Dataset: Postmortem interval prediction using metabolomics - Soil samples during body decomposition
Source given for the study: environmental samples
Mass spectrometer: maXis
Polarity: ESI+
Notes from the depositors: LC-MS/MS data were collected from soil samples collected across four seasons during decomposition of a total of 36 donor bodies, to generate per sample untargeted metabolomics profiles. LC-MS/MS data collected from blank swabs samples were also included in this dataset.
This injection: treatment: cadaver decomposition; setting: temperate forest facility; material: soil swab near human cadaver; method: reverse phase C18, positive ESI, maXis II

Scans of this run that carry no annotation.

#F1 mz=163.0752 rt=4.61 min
[105.0068]=61
[105.0333]=100

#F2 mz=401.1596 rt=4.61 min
[177.1292]=6
[180.0918]=8
[207.0663]=7
[223.1653]=6
[233.0875]=9
[239.0843]=9
[269.0652]=11
[279.1025]=7
[280.1826]=8
[284.1986]=6
[364.2495]=8
[383.2165]=8
[385.2177]=7
[385.2512]=9
[399.2464]=11
[399.3048]=9
[399.3989]=7
[401.1577]=100

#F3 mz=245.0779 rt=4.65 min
[125.0894]=6
[186.8391]=2
[191.1095]=6
[191.1812]=6
[219.0512]=4
[227.1900]=3
[235.0860]=5
[245.0742]=100

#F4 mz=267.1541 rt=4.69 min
[81.0701]=22
[95.0843]=34
[99.0677]=22
[125.0845]=16
[139.1180]=15
[179.1399]=16
[191.1072]=10
[191.1461]=12
[209.0320]=10
[212.1157]=12
[248.0631]=13
[249.0986]=15
[249.1480]=11
[249.1841]=12
[251.1643]=12
[251.1893]=14
[261.0893]=13
[267.1537]=100

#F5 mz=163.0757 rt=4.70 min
[105.0323]=34
[163.0755]=100

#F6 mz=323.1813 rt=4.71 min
[93.0706]=65
[113.0650]=67
[155.0790]=67
[164.1129]=94
[165.0916]=100
[171.0576]=53
[194.1102]=45
[236.1140]=54
[265.2536]=80
[267.0518]=67
[286.1406]=57
[287.1646]=49
[288.1840]=52
[299.0544]=47
[305.1579]=56
[305.2116]=51
[307.1959]=75
[321.1575]=72

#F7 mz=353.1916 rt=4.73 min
[91.0473]=32
[112.0681]=29
[163.1095]=28
[167.0796]=39
[167.0952]=26
[187.1486]=28
[193.0526]=33
[195.1017]=30
[210.1538]=34
[211.0956]=26
[245.1543]=24
[248.0927]=35
[259.1508]=30
[261.1168]=25
[321.1746]=26
[333.2124]=28
[351.2119]=100
[353.1964]=61

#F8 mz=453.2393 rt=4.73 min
[114.0621]=4
[135.1243]=4
[147.1116]=5
[185.1327]=5
[189.1103]=6
[195.0715]=5
[227.1367]=11
[233.1517]=6
[272.1451]=5
[298.1733]=5
[393.0695]=5
[415.2654]=4
[417.2421]=5
[433.2033]=4
[437.3134]=5
[451.1996]=7
[451.2613]=14
[453.2433]=100

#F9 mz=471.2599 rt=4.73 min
[97.0682]=23
[127.1157]=21
[135.0895]=20
[227.0840]=46
[227.1312]=100
[228.1266]=23
[233.0799]=40
[245.0967]=21
[245.1372]=91
[261.1070]=80
[261.1649]=20
[262.1138]=22
[283.1572]=27
[284.1515]=28
[297.1958]=21
[453.1577]=40
[453.2466]=99
[454.2592]=32

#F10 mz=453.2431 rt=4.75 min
[141.0726]=56
[178.9996]=35
[181.0666]=42
[218.1104]=54
[243.1311]=34
[249.1178]=38
[284.2102]=42
[311.1367]=36
[323.1969]=45
[341.2214]=40
[351.2017]=39
[394.1815]=48
[415.2467]=34
[418.3146]=52
[420.2675]=37
[435.2149]=48
[451.2287]=100
[451.2664]=76

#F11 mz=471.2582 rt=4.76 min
[99.0464]=17
[163.1010]=18
[181.1267]=18
[227.1267]=100
[233.0726]=37
[245.1323]=29
[261.1124]=72
[277.1988]=19
[306.1858]=17
[351.2681]=15
[370.1971]=16
[378.1978]=16
[439.1553]=16
[453.2542]=33
[453.3368]=18
[469.1492]=19
[469.2522]=32
[471.2556]=22

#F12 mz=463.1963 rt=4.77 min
[119.0924]=40
[189.0725]=43
[227.1044]=36
[233.0921]=47
[253.1385]=49
[254.1405]=35
[259.1300]=40
[291.1940]=35
[297.1438]=49
[303.1156]=44
[321.1439]=49
[347.0229]=48
[347.0951]=100
[363.1761]=36
[385.2118]=39
[425.2700]=45
[460.2303]=47
[461.2528]=42

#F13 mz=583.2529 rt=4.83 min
[217.1917]=4
[227.1244]=4
[263.0840]=4
[267.1560]=12
[327.1285]=4
[335.1941]=4
[336.9829]=4
[337.0315]=10
[337.1033]=100
[337.2046]=6
[337.2259]=4
[338.1073]=17
[339.1075]=4
[409.2202]=4
[417.1724]=4
[563.3226]=4
[580.3489]=5
[581.3122]=10

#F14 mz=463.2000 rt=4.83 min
[231.0480]=19
[243.0839]=20
[261.1285]=27
[273.1713]=21
[277.1182]=22
[281.1245]=17
[291.1541]=19
[327.2109]=20
[349.1617]=17
[377.2191]=18
[381.2185]=17
[427.2150]=18
[443.3004]=21
[445.3160]=24
[446.2034]=19
[461.2318]=41
[461.3250]=40
[463.1963]=100

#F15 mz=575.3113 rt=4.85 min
[199.0939]=15
[213.1078]=25
[227.1260]=50
[228.1259]=23
[261.1045]=40
[337.1010]=100
[338.1054]=14
[365.1386]=58
[369.1866]=18
[383.1991]=26
[387.2017]=56
[401.2181]=37
[415.2334]=19
[539.2772]=28
[540.2882]=14
[557.2966]=70
[558.2894]=12
[573.2996]=19

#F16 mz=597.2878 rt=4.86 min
[119.0856]=3
[125.0059]=4
[179.0553]=3
[196.0717]=3
[211.0912]=14
[269.0984]=4
[281.1402]=4
[283.1345]=4
[401.2263]=3
[409.1541]=8
[409.1821]=10
[423.2011]=6
[440.2137]=4
[537.3011]=3
[594.3314]=4
[595.2491]=5
[595.3348]=7
[597.2892]=100

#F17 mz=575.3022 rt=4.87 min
[189.1165]=19
[227.1269]=65
[228.1290]=18
[245.1381]=21
[261.1113]=44
[337.1032]=100
[338.1042]=18
[365.1281]=62
[387.1888]=52
[388.2000]=16
[401.2107]=26
[415.2155]=19
[539.2799]=23
[557.2374]=18
[557.3030]=34
[558.3001]=17
[573.3333]=15
[575.2993]=20

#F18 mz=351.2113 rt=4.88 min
[99.0444]=12
[113.0542]=9
[153.0787]=8
[162.0952]=8
[165.0810]=11
[193.1655]=9
[195.0967]=11
[219.1214]=8
[235.1326]=7
[268.1578]=7
[276.1751]=8
[289.1979]=8
[307.1684]=7
[315.2039]=8
[333.0666]=8
[335.1958]=8
[349.1969]=39
[351.2108]=100

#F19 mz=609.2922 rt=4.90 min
[177.1490]=22
[209.0780]=42
[234.0859]=28
[249.1312]=26
[261.1157]=33
[294.2200]=24
[295.1834]=33
[297.2409]=40
[337.1009]=100
[337.2197]=26
[339.2120]=26
[365.1187]=22
[421.1891]=25
[423.1974]=36
[467.1767]=23
[606.3807]=23
[607.2217]=24
[607.3088]=46

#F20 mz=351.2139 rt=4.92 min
[105.0315]=8
[151.0989]=7
[177.1613]=11
[198.0741]=8
[211.1647]=3
[259.1804]=7
[272.1451]=9
[274.9832]=7
[277.2165]=6
[278.2181]=9
[285.1641]=4
[316.1437]=8
[323.3301]=3
[331.1900]=14
[335.1819]=9
[349.1555]=30
[349.1992]=46
[351.2098]=100

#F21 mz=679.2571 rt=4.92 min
[337.1025]=47
[338.1117]=10
[364.2192]=3
[365.1336]=100
[365.1951]=3
[366.1335]=18
[367.1539]=4

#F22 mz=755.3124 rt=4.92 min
[180.0958]=8
[253.1597]=11
[254.1661]=13
[365.1320]=8
[395.1808]=7
[455.2137]=11
[456.2123]=7
[507.2893]=7
[575.2320]=8
[576.2360]=8
[635.1982]=7
[635.2638]=7
[636.2484]=8
[695.2465]=10
[695.2958]=23
[696.2946]=11
[697.2936]=10
[755.3090]=100

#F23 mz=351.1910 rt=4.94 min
[99.0443]=100
[105.0207]=44
[109.0813]=53
[155.0845]=43
[159.1024]=46
[178.0971]=58
[223.1322]=53
[225.0685]=52
[237.0901]=47
[249.0759]=44
[279.1634]=58
[299.1726]=52
[309.1395]=46
[329.0278]=43
[331.1840]=56
[333.2232]=48
[334.2966]=56
[349.1979]=46

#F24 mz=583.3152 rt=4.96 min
[183.0187]=13
[245.1446]=11
[267.1339]=27
[267.1589]=21
[282.1673]=10
[330.1992]=12
[336.1528]=9
[337.1062]=22
[338.1118]=18
[353.1870]=13
[365.1396]=16
[371.1512]=13
[399.2312]=11
[465.1838]=11
[581.2224]=18
[581.2638]=13
[581.3271]=33
[583.3152]=100

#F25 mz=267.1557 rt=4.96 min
[97.0665]=17
[101.0294]=11
[109.1042]=14
[149.0876]=15
[159.1278]=17
[165.1101]=15
[169.0952]=16
[171.0580]=17
[179.0753]=11
[203.1513]=14
[231.1301]=16
[233.1562]=10
[233.1969]=17
[249.0596]=11
[249.1421]=23
[251.7997]=5
[267.1530]=100

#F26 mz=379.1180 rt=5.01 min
[145.0589]=15
[173.1017]=10
[195.1038]=11
[210.1449]=11
[245.2195]=12
[285.0546]=10
[285.1967]=8
[288.1303]=9
[319.2027]=15
[321.1767]=9
[332.2310]=10
[355.1663]=9
[359.1764]=10
[362.2641]=10
[363.2013]=13
[377.1833]=13
[377.2072]=9
[379.1193]=100

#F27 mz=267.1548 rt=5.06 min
[158.7989]=4
[169.0729]=13
[206.0851]=6
[213.1589]=8
[233.1916]=18
[240.1811]=5
[249.1509]=12
[249.2077]=7
[251.1925]=9
[265.2475]=6
[267.1518]=100

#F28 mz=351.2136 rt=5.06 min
[97.1012]=20
[103.0403]=15
[149.0591]=17
[189.0489]=18
[238.1077]=25
[249.1407]=18
[259.0836]=15
[261.1970]=18
[267.0467]=18
[291.1873]=27
[315.2136]=34
[332.0748]=20
[333.1743]=25
[335.1887]=24
[349.1505]=15
[349.1987]=100
[349.2395]=20
[349.3742]=33

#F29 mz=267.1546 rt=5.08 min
[95.0524]=10
[138.8889]=8
[159.9534]=3
[165.1238]=7
[173.1373]=10
[176.1478]=10
[177.0540]=6
[183.0321]=3
[183.1207]=8
[223.1306]=12
[249.1661]=6
[251.1624]=9
[251.1984]=20
[265.0977]=6
[267.1524]=100

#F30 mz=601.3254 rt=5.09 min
[187.0937]=31
[189.1046]=18
[227.1001]=22
[227.1271]=83
[261.1133]=21
[285.0594]=20
[365.1333]=51
[371.2299]=16
[397.2010]=34
[397.2166]=42
[413.2159]=100
[414.1944]=20
[414.2222]=32
[415.2402]=30
[583.2971]=83
[584.3185]=72
[598.3174]=17
[599.3272]=29

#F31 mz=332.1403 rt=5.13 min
[105.0288]=12
[113.0628]=15
[149.0565]=100
[150.0602]=18
[165.0385]=10
[171.1224]=14
[197.0148]=13
[199.1008]=10
[202.1541]=9
[249.2051]=12
[257.0983]=15
[277.2234]=14
[293.1763]=18
[295.2221]=10
[296.2278]=12
[301.1891]=10
[310.1437]=13
[315.1099]=11

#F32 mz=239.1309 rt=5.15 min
[89.0542]=16
[117.0872]=17
[155.0902]=4
[163.0747]=100
[164.0585]=22
[167.1028]=10
[171.1000]=14
[196.0977]=13
[202.1561]=12
[205.0509]=23
[221.1214]=26
[222.2261]=11
[224.1337]=17
[239.1278]=22

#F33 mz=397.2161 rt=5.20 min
[125.0981]=11
[127.0783]=11
[163.0763]=19
[175.1549]=10
[185.0193]=12
[191.0880]=9
[209.1300]=12
[215.1039]=8
[227.1313]=16
[231.1175]=9
[243.1308]=14
[269.0792]=10
[341.2014]=9
[351.1234]=11
[363.1796]=11
[378.2408]=9
[395.1090]=12
[397.2121]=100

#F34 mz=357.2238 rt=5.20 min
[98.0678]=20
[109.1009]=30
[113.0901]=19
[123.1028]=15
[125.0813]=21
[151.1105]=20
[163.0453]=16
[163.0736]=54
[179.0675]=100
[189.1126]=20
[222.0488]=24
[261.1598]=18
[265.2691]=16
[282.1117]=15
[287.2070]=15
[337.1146]=18
[343.1412]=16
[355.2702]=33

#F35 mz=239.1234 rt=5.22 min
[105.0271]=18
[117.0753]=18
[139.0753]=12
[163.0704]=100
[173.0974]=21
[174.8996]=16
[181.0977]=24
[206.1962]=20
[221.1313]=14
[221.1567]=15

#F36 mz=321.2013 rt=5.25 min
[97.0623]=7
[107.0478]=20
[147.0777]=10
[149.0635]=8
[151.0560]=9
[161.0643]=15
[171.0888]=7
[176.0807]=30
[181.0723]=8
[199.2017]=8
[205.1670]=9
[249.0593]=8
[277.2184]=12
[279.1541]=7
[283.2017]=6
[305.1778]=6
[319.1811]=24
[321.1983]=100

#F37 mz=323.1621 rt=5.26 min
[121.1066]=5
[151.0773]=11
[159.0407]=5
[169.0802]=5
[176.0822]=19
[177.0819]=9
[181.1534]=6
[185.0930]=5
[189.0883]=8
[195.0821]=6
[241.1667]=5
[243.1059]=8
[255.0942]=5
[259.1716]=6
[321.1051]=11
[321.1807]=16
[321.2066]=25
[323.1629]=100

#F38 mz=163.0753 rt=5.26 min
[105.0354]=100
[107.0405]=13
[163.0720]=79

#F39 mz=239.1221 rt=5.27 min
[99.0761]=15
[105.0342]=22
[133.0927]=5
[148.0611]=15
[163.0537]=32
[163.0733]=100
[164.0767]=27
[205.1154]=18
[221.0443]=15
[221.2212]=20

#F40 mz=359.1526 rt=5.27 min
[105.0394]=12
[107.0497]=13
[109.0662]=23
[121.0270]=11
[127.1123]=11
[147.0343]=10
[157.0697]=12
[163.0727]=100
[175.0888]=12
[179.0662]=92
[179.9036]=11
[180.0760]=12
[181.0518]=12
[197.1181]=10
[200.1195]=11
[299.1258]=12
[321.2135]=11
[357.2093]=59

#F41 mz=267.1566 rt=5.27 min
[80.9478]=10
[95.0780]=7
[111.0793]=9
[149.0371]=7
[191.1013]=6
[197.1189]=6
[211.1182]=7
[221.2192]=7
[226.0232]=6
[231.1971]=8
[233.1532]=8
[243.0628]=10
[249.1073]=10
[249.1918]=6
[265.1277]=5
[265.1741]=6
[265.2434]=5
[267.1554]=100

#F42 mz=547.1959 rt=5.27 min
[189.0985]=4
[202.9617]=5
[227.1042]=4
[227.1109]=6
[233.0757]=26
[265.1650]=5
[293.1802]=5
[295.2173]=4
[319.1557]=4
[335.2039]=5
[335.2238]=6
[337.1021]=100
[338.1104]=16
[339.0860]=5
[509.2133]=4
[545.2896]=7
[545.3335]=9
[545.3916]=4

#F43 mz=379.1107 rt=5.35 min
[150.0537]=66
[179.1338]=74
[183.0907]=90
[207.1032]=77
[208.1117]=100
[214.1385]=71
[223.0688]=77
[231.1170]=53
[241.0862]=79
[257.1116]=64
[267.2222]=65
[297.2415]=66
[335.1654]=68
[337.0789]=96
[337.1077]=90
[342.2675]=56
[343.1992]=55
[343.2583]=71

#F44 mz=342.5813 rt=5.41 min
[105.0063]=11
[105.0344]=100
[106.0394]=11
[149.0376]=12
[149.0597]=64
[150.0603]=7
[163.0748]=95
[164.0768]=11
[212.9896]=9
[220.9841]=10
[227.1293]=8
[239.0012]=27
[265.0073]=8
[281.0322]=8
[282.9542]=10
[283.0307]=52
[284.0219]=13
[287.0152]=12

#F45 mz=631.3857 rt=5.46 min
[149.0143]=4
[149.0600]=100
[150.0657]=6
[245.2317]=4
[263.2346]=13
[279.2374]=4
[281.2452]=31
[282.2499]=7
[297.2494]=4
[299.2581]=59
[300.2619]=9
[315.1211]=16
[315.1887]=4
[316.1226]=4
[317.2684]=16
[318.2867]=6
[319.1850]=4
[337.1054]=16

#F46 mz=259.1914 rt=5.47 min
[95.0828]=20
[99.0783]=9
[125.0946]=82
[153.0917]=42
[189.0732]=29
[189.1043]=21
[189.1206]=40
[259.1909]=100

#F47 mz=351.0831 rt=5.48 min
[95.0499]=11
[125.0938]=8
[149.0527]=6
[151.0907]=9
[175.1042]=6
[178.0859]=11
[207.0881]=12
[231.1371]=5
[261.2173]=8
[287.1951]=7
[290.1883]=9
[293.2192]=10
[309.2624]=7
[315.1582]=4
[328.1670]=4
[349.1696]=6
[349.2360]=6
[351.0821]=100

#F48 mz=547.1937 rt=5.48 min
[109.0970]=3
[175.0419]=4
[189.1168]=3
[227.1247]=3
[232.2460]=3
[233.0683]=4
[233.8113]=3
[234.0605]=3
[235.0910]=4
[261.0959]=6
[313.0963]=4
[337.1053]=100
[337.8386]=3
[338.1027]=17
[527.3145]=4
[545.1495]=3
[545.1827]=5
[545.3133]=5

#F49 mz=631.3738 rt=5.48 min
[126.1047]=22
[149.0613]=100
[173.1204]=25
[203.1271]=23
[227.1266]=83
[253.1416]=20
[281.1860]=23
[299.2538]=53
[315.1208]=49
[315.1875]=20
[337.1082]=89
[397.2226]=24
[415.2470]=20
[423.2380]=20
[441.2449]=26
[611.3724]=30
[612.3347]=30
[629.3808]=29

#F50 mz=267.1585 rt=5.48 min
[121.0972]=26
[139.1111]=26
[172.1155]=5
[177.0804]=26
[178.9890]=40
[185.1530]=15
[214.9867]=21
[221.1840]=23
[223.1780]=34
[233.0359]=21
[240.1719]=16
[249.1384]=10
[265.1462]=18
[267.1590]=100

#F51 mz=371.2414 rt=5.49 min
[97.1014]=5
[125.0984]=7
[127.1127]=5
[128.1056]=3
[135.1130]=3
[141.1252]=2
[153.0894]=5
[171.1034]=3
[189.1110]=18
[190.1176]=3
[227.1248]=4
[235.1952]=2
[245.1616]=3
[267.0441]=2
[305.2562]=3
[369.2441]=3
[369.2701]=5
[371.2412]=100

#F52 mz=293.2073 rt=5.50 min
[91.0586]=50
[149.0614]=37
[191.1419]=23
[196.1299]=29
[247.9446]=9
[275.1661]=31
[276.2009]=33
[277.2109]=58
[285.0493]=39
[291.1813]=100

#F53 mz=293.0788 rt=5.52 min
[149.0203]=76
[149.0679]=100
[165.1170]=67
[175.1165]=69
[175.1396]=57
[199.1111]=55
[209.1447]=45
[233.1860]=52
[258.1953]=72
[263.1859]=53
[271.1059]=86
[275.1758]=84
[277.1945]=59
[287.0754]=63
[290.9731]=47
[291.1311]=60
[291.1615]=92
[291.1982]=80

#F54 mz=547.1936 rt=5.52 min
[105.0267]=3
[233.0774]=15
[234.0767]=5
[245.1397]=3
[311.2057]=3
[337.0354]=7
[337.1028]=100
[338.1026]=12
[339.1084]=3
[350.2544]=3
[545.2454]=6
[545.3395]=6

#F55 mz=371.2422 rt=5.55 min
[116.0735]=19
[153.0932]=20
[165.0697]=20
[179.1518]=16
[189.0326]=15
[189.1161]=35
[199.0775]=19
[201.1467]=24
[203.0046]=18
[224.1716]=17
[227.1198]=42
[295.2241]=21
[296.2439]=16
[305.1359]=16
[335.2242]=22
[354.2507]=16
[369.2538]=100
[371.2413]=75

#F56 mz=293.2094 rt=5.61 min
[108.0409]=8
[109.1054]=6
[151.1216]=9
[163.1070]=6
[165.1130]=9
[169.1111]=9
[177.1270]=9
[185.1319]=10
[198.1314]=7
[209.1037]=7
[211.0975]=6
[229.1879]=8
[275.1974]=6
[277.1873]=6
[278.1308]=8
[291.1575]=6
[291.2048]=7
[293.2069]=100

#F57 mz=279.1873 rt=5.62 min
[93.0571]=54
[95.0403]=64
[107.0811]=64
[111.1193]=32
[113.0986]=45
[159.1226]=46
[163.1545]=39
[169.1461]=45
[179.1788]=39
[193.0912]=40
[197.1335]=35
[203.1675]=36
[209.0871]=41
[221.1015]=34
[233.2364]=54
[245.2211]=50
[261.2196]=100
[277.1841]=51

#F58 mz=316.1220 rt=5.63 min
[105.0339]=12
[141.1244]=4
[149.0598]=100
[150.0596]=6
[173.1176]=4
[233.2237]=3
[261.2225]=4
[279.2321]=11
[297.2395]=7

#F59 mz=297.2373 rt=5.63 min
[95.0837]=20
[121.0819]=21
[127.1129]=18
[135.0784]=17
[137.1313]=19
[179.1189]=26
[181.1273]=18
[196.1740]=21
[222.2268]=20
[243.2173]=18
[244.1989]=22
[251.2431]=24
[257.2375]=28
[261.2075]=20
[278.2121]=20
[279.2216]=84
[280.2345]=31
[297.2397]=100

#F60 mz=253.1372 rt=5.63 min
[109.1031]=32
[115.0730]=23
[123.1127]=39
[129.0913]=22
[137.0941]=32
[137.1320]=39
[141.0867]=22
[167.0961]=32
[178.1082]=46
[192.0811]=23
[200.0723]=20
[207.2102]=17
[211.1142]=28
[211.1440]=19
[219.1973]=21
[235.1606]=23
[237.1834]=30
[253.1361]=100

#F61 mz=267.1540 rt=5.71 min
[95.0464]=7
[113.0999]=9
[131.0725]=9
[168.1133]=9
[206.2018]=7
[207.1985]=2
[221.0625]=8
[223.1867]=9
[223.2069]=9
[239.2169]=6
[249.1066]=5
[251.1810]=15
[251.2031]=12
[254.1037]=7
[257.1076]=8
[263.1869]=8
[265.0183]=5
[267.1534]=100

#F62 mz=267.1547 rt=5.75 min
[84.0464]=9
[108.0880]=9
[109.1009]=12
[127.1425]=8
[131.0822]=11
[135.1108]=12
[137.0577]=8
[160.9961]=9
[179.0979]=7
[179.1412]=8
[203.0552]=7
[205.1979]=13
[215.1789]=9
[223.1951]=10
[227.0560]=8
[235.1648]=7
[251.1758]=9
[267.1581]=100

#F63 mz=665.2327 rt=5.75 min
[337.0302]=6
[337.1011]=74
[338.0736]=7
[338.1074]=24
[350.2003]=3
[351.1178]=100
[352.1162]=14
[353.1261]=5
[365.1265]=3
[663.4255]=8

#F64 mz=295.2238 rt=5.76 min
[119.0868]=52
[151.1133]=48
[155.1343]=40
[179.1369]=43
[185.1175]=17
[207.1409]=39
[235.2087]=26
[236.1008]=30
[276.2025]=25
[277.2268]=96
[278.2280]=54
[279.1531]=28
[279.2258]=100
[293.1697]=81
[293.2003]=83

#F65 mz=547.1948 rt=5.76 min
[111.1219]=6
[133.0850]=4
[184.0666]=4
[201.1469]=5
[231.0785]=5
[233.0701]=27
[237.0002]=5
[237.2091]=5
[255.2321]=5
[337.0330]=14
[337.1032]=100
[338.0995]=15
[339.1146]=9
[355.2268]=5
[356.2211]=5
[545.2943]=6
[545.3207]=6
[545.3504]=5

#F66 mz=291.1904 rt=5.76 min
[93.0573]=6
[97.1022]=4
[109.0647]=14
[110.9927]=7
[149.1122]=13
[165.0719]=11
[193.1137]=13
[209.1199]=8
[223.0550]=15
[235.0089]=10
[246.1976]=4
[289.1503]=5
[291.1925]=100

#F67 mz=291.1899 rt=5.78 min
[109.0742]=24
[151.1173]=56
[153.0896]=83
[159.0875]=56
[165.0774]=60
[165.1257]=58
[181.1216]=54
[193.1252]=100
[211.1304]=47
[237.1733]=52
[237.2094]=55
[246.1895]=54
[255.2211]=21
[270.0561]=57
[273.2259]=55
[275.1451]=45
[275.1741]=28
[275.1946]=46

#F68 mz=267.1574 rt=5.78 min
[95.0894]=27
[98.9842]=20
[123.1163]=23
[129.0561]=20
[141.0580]=20
[149.1246]=13
[151.1078]=20
[159.1173]=29
[161.1396]=16
[169.0249]=12
[205.1871]=22
[207.1617]=9
[210.0396]=15
[223.2104]=20
[233.1973]=10
[249.1350]=13
[251.1901]=45
[267.1573]=100

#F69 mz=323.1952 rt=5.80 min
[109.0015]=8
[136.9683]=9
[136.9993]=51
[154.9987]=24
[169.0865]=8
[193.0657]=13
[195.1187]=8
[211.0717]=47
[233.0279]=8
[233.1336]=7
[249.1032]=20
[250.1215]=9
[251.8952]=8
[267.1236]=67
[268.1385]=10
[303.1684]=8
[321.2359]=22
[323.1914]=100

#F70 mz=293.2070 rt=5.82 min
[105.0718]=10
[133.1013]=10
[166.0838]=7
[179.1396]=8
[192.9965]=6
[200.1582]=14
[223.1399]=14
[229.0733]=8
[232.0653]=9
[236.8542]=9
[241.1819]=7
[245.2238]=7
[247.2078]=14
[275.1826]=10
[277.2213]=7
[291.1492]=9
[291.1766]=10
[293.2067]=100

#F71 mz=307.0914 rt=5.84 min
[105.0370]=4
[157.0788]=5
[163.0715]=19
[167.0954]=5
[185.1196]=5
[193.1252]=4
[267.1576]=2
[284.0269]=4
[290.1985]=5
[291.1169]=5
[291.1606]=7
[291.1892]=17
[305.1418]=2
[305.1950]=4
[305.2125]=4
[307.0880]=100

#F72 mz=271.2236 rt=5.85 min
[109.0894]=27
[123.1180]=17
[136.0930]=26
[189.1142]=28
[229.2185]=23
[232.1340]=32
[237.1484]=19
[247.0870]=20
[255.1629]=17
[271.2216]=100

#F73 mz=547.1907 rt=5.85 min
[93.0646]=6
[109.0251]=5
[149.0574]=6
[189.1200]=6
[193.1228]=6
[217.1461]=7
[227.1112]=6
[233.0772]=13
[245.1429]=5
[291.2142]=5
[334.2083]=6
[337.0992]=100
[338.1078]=30
[339.1061]=6
[347.1251]=6
[545.2828]=7
[545.3253]=8
[545.3892]=6

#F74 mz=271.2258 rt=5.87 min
[95.0874]=14
[97.1044]=12
[109.0680]=11
[111.1131]=14
[135.0937]=13
[151.1171]=7
[161.1393]=8
[163.1462]=11
[164.1510]=14
[193.1991]=12
[199.0489]=7
[207.1672]=8
[225.2285]=9
[235.1971]=11
[241.2116]=7
[253.1976]=7
[255.1806]=15
[271.2229]=100
